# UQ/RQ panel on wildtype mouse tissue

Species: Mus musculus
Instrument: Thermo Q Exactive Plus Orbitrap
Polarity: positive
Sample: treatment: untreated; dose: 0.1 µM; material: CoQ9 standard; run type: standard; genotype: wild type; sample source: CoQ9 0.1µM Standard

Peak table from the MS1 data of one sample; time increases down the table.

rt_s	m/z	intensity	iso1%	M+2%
1	817.7	1.1e4	-	-
1	909.5	1.9e4	-	-
2	605.5	9.6e3	-	-
2	758.6	4.2e4	-	-
2	625.5	1.2e4	-	-
3	603.5	1.9e4	40	-
3	625.5	9.3e3	-	-
3	605.5	9.4e3	-	-
3	625.5	9.3e3	-	-
4	909.5	1.9e4	-	-
5	684.2	2.1e4	-	-
5	838.6	8.3e3	-	-
5	605.5	9.7e3	42	-
5	625.5	8.4e3	-	-
5	909.5	1.8e4	-	-
5	790.6	1.5e4	-	-
5	817.7	1.2e4	-	-
6	909.5	1.7e4	-	-
6	603.5	1.6e4	45	-
7	603.5	1.6e4	45	-
8	761.6	4.3e4	-	-
9	603.5	1.6e4	-	-
9	625.5	1.2e4	-	-
10	817.7	9.6e3	-	-
11	625.5	1.1e4	-	-
11	810.6	3.3e4	-	-
11	605.5	9.2e3	47	-
12	817.7	1.1e4	-	-
12	625.5	1.0e4	-	-
13	838.6	8.3e3	-	-
13	909.5	1.9e4	-	-
14	647.5	3.3e4	49	12
14	790.6	2.0e4	-	-
15	605.5	9.3e3	-	-
15	603.5	1.6e4	-	-
15	605.5	9.0e3	-	-
16	625.5	9.1e3	-	-
16	758.6	4.3e4	-	-
18	630.6	1.0e4	-	-
19	909.5	1.9e4	-	-
19	817.7	9.3e3	-	-
20	603.5	1.6e4	-	-
20	909.5	1.7e4	-	-
20	648.5	1.3e4	46	-
20	625.5	9.9e3	-	-
21	790.6	1.7e4	-	-
21	604.5	8.4e3	-	-
21	909.5	1.7e4	-	-
22	758.6	4.2e4	-	-
22	909.5	1.6e4	-	-
22	817.7	9.5e3	-	-
22	761.6	4.3e4	-	-
23	601.5	1.5e4	-	-
23	605.5	1.0e4	-	-
24	605.5	8.2e3	-	-
24	629.5	2.5e4	47	-
24	603.5	1.3e4	-	-
24	817.7	1.0e4	-	-
24	625.5	8.2e3	-	-
25	605.5	8.2e3	-	-
25	603.5	1.4e4	-	-
25	629.5	2.5e4	-	-
26	759.6	2.2e4	-	-
26	817.7	1.1e4	-	-
26	651.5	9.1e3	-	-
26	630.5	1.1e4	-	-
27	791.6	9.1e3	-	-
27	817.7	1.3e4	-	-
27	603.5	1.7e4	-	-
27	672.5	8.2e3	-	-
27	601.5	1.4e4	-	-
27	862.6	9.5e3	-	-
27	630.6	1.3e4	45	-
27	735.6	9.3e3	-	-
27	651.5	9.7e3	-	-
28	672.5	1.2e4	46	-
28	600.5	9.4e3	-	-
28	642.5	9.1e3	-	-
28	647.5	2.7e4	56	-
28	603.5	2.1e4	37	-
28	838.6	1.3e4	66	-
28	910.6	1.2e4	-	-
28	708.5	3.0e4	-	-
28	801.7	2.6e4	-	-
28	680.5	1.8e4	43	-
28	783.6	1.5e4	-	-
28	774.6	1.3e4	49	-
28	809.6	1.2e4	-	-
28	746.6	1.1e4	-	-
28	768.6	1.0e4	-	-
28	686.5	1.0e4	-	-
28	688.5	9.8e3	-	-
28	635.5	9.8e3	-	-
28	792.6	9.0e3	71	-
28	790.6	2.8e4	-	-
28	605.5	1.2e4	42	-
28	840.7	9.5e3	-	-
28	702.4	8.6e3	65	-
28	619.4	8.2e3	-	-
28	807.6	1.6e4	-	-
28	732.6	1.0e4	-	-
28	835.6	9.9e3	-	-
28	696.4	2.0e4	39	-
28	625.5	1.2e4	56	-
29	608.4	3.2e4	34	-
29	652.4	2.3e4	39	-
29	701.4	2.2e4	26	-
29	740.5	1.1e4	-	-
29	840.6	9.5e3	-	-
29	724.5	1.2e4	50	-
29	604.4	1.2e4	-	-
29	622.4	8.6e3	-	-
29	694.5	1.9e4	33	-
29	636.4	1.9e4	-	-
29	738.5	1.6e4	41	-
29	796.5	1.3e4	47	-
29	752.5	1.8e4	41	-
29	650.4	2.5e4	-	-
29	665.5	2.1e4	-	-
29	610.2	1.4e4	45	-
29	633.4	9.0e3	-	-
30	606.4	2.9e4	37	-
30	709.5	1.2e4	-	-
30	722.5	2.0e4	46	-
30	620.4	2.8e4	39	-
30	601.5	1.6e4	46	-
30	603.5	1.6e4	-	-
30	686.2	1.2e4	-	-
30	941.5	8.2e3	-	-
30	611.2	8.8e3	-	-
31	625.5	1.1e4	-	-
31	790.6	1.6e4	-	-
32	758.6	4.0e4	-	-
33	817.7	1.2e4	-	-
33	610.2	1.1e4	-	-
34	692.5	8.4e3	-	-
35	604.4	1.1e4	-	-
35	618.4	1.4e4	34	-
35	780.5	9.8e3	-	-
35	764.5	8.6e3	-	-
36	662.4	9.4e3	-	-
36	706.5	9.1e3	-	-
36	684.2	1.7e4	-	-
36	750.5	9.1e3	-	-
37	685.3	9.4e3	-	-
37	676.5	8.6e3	-	-
37	632.4	1.0e4	-	-
37	790.6	1.2e4	-	-
39	602.4	9.5e3	-	-
39	758.6	3.9e4	-	-
39	838.6	8.3e3	-	-
39	610.2	1.3e4	-	-
39	620.4	1.3e4	-	-
39	605.5	8.2e3	48	-
40	758.6	3.9e4	-	-
40	621.4	1.3e4	32	-
40	630.6	9.1e3	-	-
40	617.5	2.2e4	-	-
40	790.6	1.6e4	-	-
40	817.7	1.1e4	-	-
40	610.2	9.2e3	-	-
40	735.6	9.0e3	-	-
41	758.6	4.3e4	-	-
41	647.5	3.0e4	-	-
41	601.5	1.5e4	-	-
41	680.5	1.5e4	61	-
41	603.5	1.5e4	-	-
41	610.2	1.2e4	-	-
42	679.5	1.4e4	-	-
42	817.7	9.5e3	-	-
42	835.6	8.4e3	-	-
42	909.5	2.2e4	-	-
43	783.6	1.1e4	-	-
43	808.6	2.0e4	-	-
43	737.5	1.4e4	52	-
43	817.5	1.7e4	-	-
43	603.5	1.3e4	-	-
43	931.5	9.9e3	48	-
43	909.5	4.0e4	54	-
43	732.5	3.9e4	45	-
43	858.5	9.0e3	-	-
44	809.6	9.4e3	-	-
44	780.6	8.8e3	51	-
44	690.5	8.3e3	-	-
44	833.4	1.2e4	-	-
44	646.5	1.0e4	-	-
44	663.5	3.9e4	-	-
45	603.5	1.2e4	-	-
45	602.4	1.2e4	-	-
45	663.5	4.3e4	-	-
45	907.6	9.1e3	-	-
45	790.6	3.8e4	44	-
46	603.5	1.4e4	39	-
46	792.6	2.1e4	39	-
46	701.4	1.7e4	32	-
46	663.5	4.3e4	-	-
46	625.5	9.8e3	-	-
46	849.6	1.0e4	-	-
47	704.5	1.1e4	-	-
47	761.6	4.3e4	-	-
